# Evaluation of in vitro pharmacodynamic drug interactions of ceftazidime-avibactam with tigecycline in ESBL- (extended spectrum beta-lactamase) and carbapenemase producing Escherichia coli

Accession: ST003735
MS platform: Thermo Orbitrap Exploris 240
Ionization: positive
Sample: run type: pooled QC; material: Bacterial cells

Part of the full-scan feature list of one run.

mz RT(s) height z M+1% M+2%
257.1492 489 2.9e6 - - -
258.1081 489 1.3e6 1 16 -
359.2647 489 1.0e6 - - -
148.0602 489 9.4e5 - - -
265.1543 489 9.0e5 1 17 -
247.1108 489 5.7e5 - - -
447.2442 489 5.7e5 1 27 -
281.1491 489 5.4e5 - - -
182.0809 490 3.3e6 - - -
130.0496 490 2.9e6 1 6 -
253.1179 490 2.5e6 - - -
211.1438 490 9.8e5 1 14 -
291.1334 490 8.0e5 1 15 16
225.1231 490 7.8e5 1 20 -
241.1543 490 6.9e5 1 18 -
267.1006 490 6.9e5 - - -
400.2073 490 6.8e5 1 21 -
239.1387 490 6.1e5 1 15 -
72.0806 491 5.5e6 - - -
230.1496 491 2.8e6 1 11 -
174.0870 491 2.8e6 - - -
249.0900 491 2.2e6 - - -
169.0969 491 1.4e6 - - -
336.1583 491 1.2e6 - - -
531.2763 491 1.1e6 1 22 -
320.1811 491 1.0e6 - - -
267.1083 491 9.1e5 - - -
199.1074 491 8.5e5 - - -
146.0809 491 7.4e5 - - -
197.1282 491 7.1e5 - - -
322.1391 491 6.9e5 - - -
527.2816 491 6.6e5 1 19 -
305.1127 491 6.0e5 - - -
207.0795 491 5.5e5 - - -
401.2865 492 1.5e6 1 17 -
291.0971 492 1.1e6 - - -
410.2028 492 9.8e5 - - -
171.0762 492 7.1e5 - - -
435.2708 492 5.6e5 - - -
387.2708 492 5.4e5 - - -
174.0134 493 5.5e6 1 5 -
162.9975 493 3.6e6 1 5 -
184.9794 493 2.8e6 - - -
263.0974 493 1.5e6 1 9 -
242.9380 493 1.3e6 - - -
299.9593 493 1.2e6 - - -
279.1309 493 1.1e6 1 12 -
297.1892 493 1.0e6 - - -
319.1711 493 6.8e5 - - -
265.1155 493 5.6e5 - - -
233.0867 493 5.5e5 - - -
309.9881 494 2.3e6 - - -
252.9668 494 1.9e6 1 5 -
242.0008 494 8.2e5 - - -
445.9627 494 7.0e5 - - -
377.9755 494 5.2e5 - - -
624.8458 495 5.0e6 1 9 30
692.8330 495 3.6e6 1 12 30
760.8202 495 2.4e6 1 13 35
296.0088 495 1.4e6 1 9 -
750.7913 495 1.1e6 1 14 67
818.7787 495 9.1e5 1 17 60
896.7946 495 5.3e5 1 26 -
634.8746 496 6.1e6 1 13 4
352.8970 496 5.8e6 1 6 2
556.8587 496 5.5e6 1 9 30
702.8618 496 3.9e6 1 13 5
770.8489 496 2.7e6 1 12 5
294.9384 496 2.5e6 1 5 -
70.0648 496 2.2e6 - - -
828.8075 496 1.7e6 1 16 33
682.8042 496 1.7e6 1 12 -
838.8362 496 1.5e6 1 19 -
162.0499 496 1.2e6 1 6 -
284.9096 496 8.3e5 - - -
210.0498 496 5.7e5 - - -
160.0342 497 3.2e6 1 6 -
312.0401 497 6.0e5 - - -
194.0219 497 5.8e5 - - -
134.0186 497 5.4e5 - - -
132.1016 498 5.4e6 - - -
176.0655 498 1.5e6 - - -
614.8170 499 2.2e6 - - -
354.8941 499 1.9e6 1 6 -
684.8012 499 1.1e6 - - -
410.8556 500 4.2e6 1 4 57
478.8428 500 2.5e6 1 5 65
395.0772 500 1.1e6 1 14 -
604.7884 500 1.0e6 - - -
606.7853 500 9.3e5 - - -
742.7598 500 6.2e5 - - -
342.8682 501 1.7e6 - - -
327.0897 501 1.7e6 1 12 -
468.8140 501 1.3e6 - - -
470.8110 501 1.3e6 - - -
536.8012 501 1.2e6 - - -
344.8652 501 1.1e6 - - -
538.7981 501 1.0e6 - - -
594.7594 501 6.6e5 - - -
662.7466 501 5.5e5 - - -
664.7436 501 5.4e5 - - -
206.8936 502 2.4e6 - - -
400.8267 502 2.2e6 1 3 104
392.7950 502 2.0e6 - - -
208.8906 502 1.5e6 - - -
390.7980 502 1.4e6 - - -
460.7822 502 1.3e6 - - -
528.7694 502 1.1e6 - - -
445.2502 502 9.8e5 1 19 -
450.7535 502 8.8e5 - - -
332.8394 502 8.7e5 - - -
423.2684 502 8.5e5 1 24 -
518.7407 502 8.2e5 - - -
334.8364 502 8.0e5 - - -
596.7566 502 8.0e5 - - -
458.7852 502 7.9e5 - - -
526.7724 502 7.7e5 - - -
404.8208 502 7.3e5 - - -
322.8106 502 7.0e5 - - -
586.7277 502 6.9e5 - - -
479.2344 502 6.8e5 1 20 -
654.7150 502 6.6e5 - - -
452.7506 502 6.0e5 - - -
530.7666 502 6.0e5 - - -
448.7565 502 5.8e5 - - -
462.7792 502 5.8e5 - - -
457.2526 502 5.7e5 - - -
576.6990 502 5.6e5 - - -
122.0809 503 7.0e6 - - -
82.9447 503 6.3e6 - - -
305.1078 503 3.5e6 1 11 -
385.0483 503 1.2e6 1 11 33
430.6959 503 9.8e5 - - -
324.8076 503 9.4e5 - - -
256.8204 503 9.1e5 - - -
394.7921 503 9.0e5 - - -
432.6930 503 9.0e5 - - -
196.8648 503 7.9e5 - - -
363.0665 503 7.7e5 1 14 36
382.7662 503 7.7e5 - - -
198.8618 503 7.7e5 - - -
440.7247 503 7.4e5 - - -
254.8233 503 7.1e5 - - -
442.7218 503 6.7e5 - - -
316.7758 503 6.5e5 - - -
508.7119 503 6.1e5 - - -
520.7377 503 6.0e5 - - -
443.0068 503 5.6e5 - - -
312.7818 503 5.5e5 - - -
510.7090 503 5.5e5 - - -
314.7789 504 9.2e5 - - -
86.0962 506 4.7e6 - - -
230.1496 506 3.0e6 1 11 -
242.1496 506 7.6e5 - - -
164.9202 507 1.3e6 - - -
435.2708 508 8.1e5 1 22 -
247.1081 508 7.1e5 - - -
86.0962 509 6.0e6 - - -
263.0974 509 2.0e6 1 10 -
313.1242 509 1.2e6 1 11 -
331.0848 509 7.3e5 - - -
297.1892 509 6.5e5 1 9 -
352.1533 509 5.2e5 1 14 -
118.0860 510 6.0e6 - - -
261.0454 510 7.6e5 - - -
291.0923 510 7.6e5 - - -
142.9383 510 6.5e5 - - -
313.0742 510 5.3e5 - - -
401.1766 511 7.2e5 1 20 -
298.1368 512 2.8e6 1 12 -
379.1947 512 2.0e6 1 20 -
320.1187 512 8.6e5 1 14 -
194.1020 512 5.3e5 - - -
276.1549 513 3.0e6 1 12 -
403.1752 513 1.2e6 1 18 -
173.1281 513 9.8e5 - - -
228.1703 513 5.7e5 - - -
364.1973 513 5.5e5 1 17 -
129.1020 513 5.4e5 - - -
201.1231 514 1.1e6 1 11 -
351.1657 514 7.3e5 1 21 -
292.1455 516 8.5e5 - - -
221.0029 516 6.0e5 - - -
289.0902 517 1.2e6 1 12 -
325.1476 517 6.6e5 - - -
436.1794 517 6.4e5 - - -
241.1154 517 6.3e5 - - -
317.1813 517 6.3e5 - - -
458.3329 517 9.9e5 1 25 -
703.3368 517 5.2e5 1 43 -
295.1283 518 6.3e6 1 14 -
317.1102 518 1.3e6 1 12 -
70.0649 519 6.5e6 1 5 -
188.1108 519 5.4e6 1 4 -
227.6546 519 5.4e5 2 38 -
610.3181 520 5.4e5 1 31 -
150.0580 522 4.3e6 1 7 -
189.1231 522 1.3e6 - - -
459.2554 522 9.1e5 - - -
401.2865 523 4.2e6 1 21 -
296.1351 523 5.3e5 - - -
291.1422 524 6.5e6 - - -
445.2287 524 9.1e5 1 23 -
460.3122 524 8.6e5 1 26 -
559.2953 524 5.2e5 - - -
237.0900 525 4.4e6 1 10 4
275.2072 525 2.4e6 - - -
270.1576 525 2.3e6 - - -
223.1550 525 6.2e5 - - -
110.0703 525 6.1e5 - - -
447.2443 525 5.3e5 1 29 -
72.0806 526 6.1e6 - - -
391.2370 526 6.2e5 1 21 -
364.1610 527 1.9e6 1 20 -
276.1371 527 1.2e6 1 13 -
269.1726 527 6.1e5 - - -
86.0598 528 9.6e5 - - -
167.0893 528 7.0e5 - - -
104.0526 528 5.9e5 - - -
260.1601 529 2.6e6 1 16 -
332.1811 529 2.2e6 1 14 -
268.1265 529 1.2e6 - - -
354.1629 529 1.1e6 - - -
282.1419 529 8.0e5 - - -
346.1967 529 7.3e5 1 27 -
424.2072 529 5.6e5 1 29 -
366.1627 529 2.5e6 1 13 -
226.1547 529 6.9e5 - - -
145.0969 529 6.9e5 - - -
246.1443 529 6.1e5 - - -
217.1543 529 5.7e5 - - -
70.0649 530 6.7e6 - - -
118.0860 530 6.6e6 1 6 31
150.0580 530 4.2e6 - - -
133.0315 530 1.1e6 - - -
216.1340 530 7.7e5 - - -
431.2495 530 6.4e5 1 24 -
393.1798 531 2.7e6 1 20 6
415.1616 531 1.5e6 1 20 -
269.1104 531 1.4e6 - - -
197.0893 531 1.2e6 - - -
289.1865 531 7.8e5 - - -
414.1977 532 3.2e6 1 16 -
285.1665 532 1.1e6 1 15 -
558.2870 532 6.5e5 - - -
245.1374 533 7.0e5 - - -
410.1914 533 6.8e5 - - -
192.0864 533 5.6e5 - - -
227.0999 534 3.0e6 1 11 -
159.1125 534 1.7e6 - - -
339.1658 534 1.2e6 - - -
281.1126 534 8.7e5 - - -
348.1759 534 8.3e5 1 21 -
253.1179 535 4.2e6 1 15 -
317.1814 535 1.0e6 1 11 -
272.1600 535 9.1e5 - - -
133.1050 535 8.2e5 - - -
261.1345 535 7.7e5 - - -
263.1480 535 7.4e5 - - -
426.2452 535 7.4e5 - - -
541.3445 535 6.8e5 - - -
261.1533 535 6.3e5 - - -
488.2858 536 2.6e6 1 28 -
559.3801 536 2.2e6 1 28 -
521.2808 536 2.0e6 - - -
511.2364 536 1.3e6 - - -
354.1629 536 9.5e5 - - -
592.3179 536 6.9e5 - - -
70.0649 537 5.8e6 - - -
94.0618 537 5.6e5 - - -
251.1405 538 2.9e6 - - -
176.0914 538 1.3e6 - - -
250.1441 539 8.6e5 - - -
370.1577 539 6.5e5 - - -
144.0629 539 6.2e5 - - -
122.0768 540 4.2e6 - - -
122.0866 540 3.0e6 - - -
122.0635 540 2.5e6 - - -
261.0900 540 9.9e5 - - -
393.2491 540 8.6e5 - - -
465.2065 540 8.5e5 - - -
381.2466 541 6.7e6 1 21 -
122.0747 541 3.9e6 - - -
334.1392 541 1.8e6 - - -
87.0439 541 1.0e6 - - -
105.0674 541 6.0e5 - - -
443.2239 541 1.6e6 - - -
228.4164 541 1.4e6 - - -
424.2072 541 1.3e6 - - -
86.0598 541 1.0e6 - - -
360.2618 541 7.6e5 - - -
717.5209 541 7.1e5 - - -
291.0970 541 6.8e5 - - -
489.2545 542 3.8e6 1 20 -
521.2807 542 3.6e6 1 30 -
284.1293 542 1.8e6 - - -
543.2628 542 1.2e6 - - -
228.4182 542 1.2e6 - - -
148.0602 542 1.0e6 - - -
262.1408 542 8.8e5 - - -
69.0333 542 6.4e5 - - -
299.0997 542 6.3e5 - - -
305.1078 542 5.6e5 - - -
575.3023 543 1.7e6 - - -
373.2803 543 1.3e6 - - -
622.3278 543 8.2e5 - - -
362.1916 544 5.8e6 1 17 -
337.1476 544 2.4e6 - - -
384.1735 544 1.7e6 - - -
336.1911 544 1.5e6 - - -
244.1288 544 1.5e6 - - -
442.2287 544 9.5e5 - - -
539.2812 544 6.5e5 - - -
712.3605 544 6.1e5 - - -
342.2015 544 5.2e5 - - -
421.2551 545 1.4e6 - - -
531.2764 545 7.5e5 - - -
596.3021 545 7.0e5 - - -
129.0655 546 5.8e6 - - -
122.1003 546 2.4e6 - - -
84.0442 546 7.1e5 - - -
410.2025 546 5.3e5 - - -
70.0649 547 5.9e6 - - -
124.0786 547 9.9e5 - - -
556.2711 547 7.0e5 - - -
308.1235 548 1.6e6 - - -
332.3306 548 1.4e6 1 24 -
414.1975 548 1.3e6 - - -
473.2345 548 1.2e6 1 29 -
148.0773 548 7.5e5 - - -
505.2316 548 6.9e5 - - -
301.1501 549 1.9e6 1 18 -
283.1394 549 1.2e6 - - -
176.1027 549 1.1e6 - - -
184.0713 549 5.7e5 - - -
424.2072 550 1.9e6 1 23 -
134.0809 551 1.8e6 - - -
217.1290 551 1.6e6 - - -
359.1919 551 1.1e6 - - -
131.1177 551 8.9e5 - - -
98.0598 551 6.9e5 - - -
306.1655 551 6.5e5 - - -
521.2807 552 3.2e6 1 22 -
368.2286 552 1.9e6 1 21 -
622.3283 552 6.5e5 - - -
543.2629 552 6.1e5 1 25 -
367.1584 552 5.9e5 - - -
284.1295 552 5.7e5 - - -
132.0652 553 6.4e6 1 6 -
74.0599 554 5.3e6 - - -
287.1031 554 9.2e5 - - -
237.0900 554 6.9e5 - - -
87.0996 554 5.5e5 - - -
201.1230 554 5.2e5 - - -
475.2391 554 3.0e6 1 20 -
322.1426 554 2.4e6 1 14 -
345.1764 554 1.9e6 1 17 -
90.0548 555 6.7e6 - - -
283.1285 555 4.0e6 1 16 -
357.1763 555 3.6e6 1 20 -
589.3654 555 2.7e6 1 24 6
334.1392 555 1.9e6 1 14 -
318.1654 555 1.4e6 1 18 -
271.1509 555 7.7e5 - - -
474.2550 555 6.5e5 - - -
349.1501 556 8.8e5 1 17 -
345.1875 556 8.5e5 1 17 27
146.0809 556 6.5e5 - - -
455.2240 556 6.2e5 1 31 -
239.1023 557 1.8e6 1 11 -
398.2392 557 7.8e5 1 16 -
287.1167 557 5.7e5 - - -
502.3339 558 4.2e6 1 23 5
403.1752 558 2.4e6 1 17 4
487.2502 558 8.1e5 - - -
320.1811 558 5.2e5 - - -
72.0806 559 4.5e6 - - -
166.0860 560 6.6e6 - - -
70.0649 560 6.1e6 - - -
386.1916 560 1.3e6 1 18 34
383.2031 560 9.1e5 1 19 -
388.1507 561 2.1e6 1 17 -
332.1811 561 1.7e6 1 19 -
444.3174 562 1.6e6 1 24 -
724.3723 562 9.7e5 1 24 -
247.1285 563 4.2e6 - - -
182.0921 563 4.0e6 1 9 -
199.1074 564 1.6e6 1 11 -
249.0979 564 1.4e6 1 15 -
581.2952 564 5.7e5 1 51 -
289.0902 565 8.2e5 - - -
386.2028 566 1.2e6 1 20 -
408.1850 566 5.4e5 - - -
265.1292 566 1.9e6 1 14 -
303.1446 566 7.8e5 - - -
74.0235 566 5.9e5 - - -
393.2491 567 2.8e6 1 24 -
467.2606 567 1.1e6 1 24 -
287.1477 567 9.0e5 - - -
149.0264 567 8.8e5 - - -
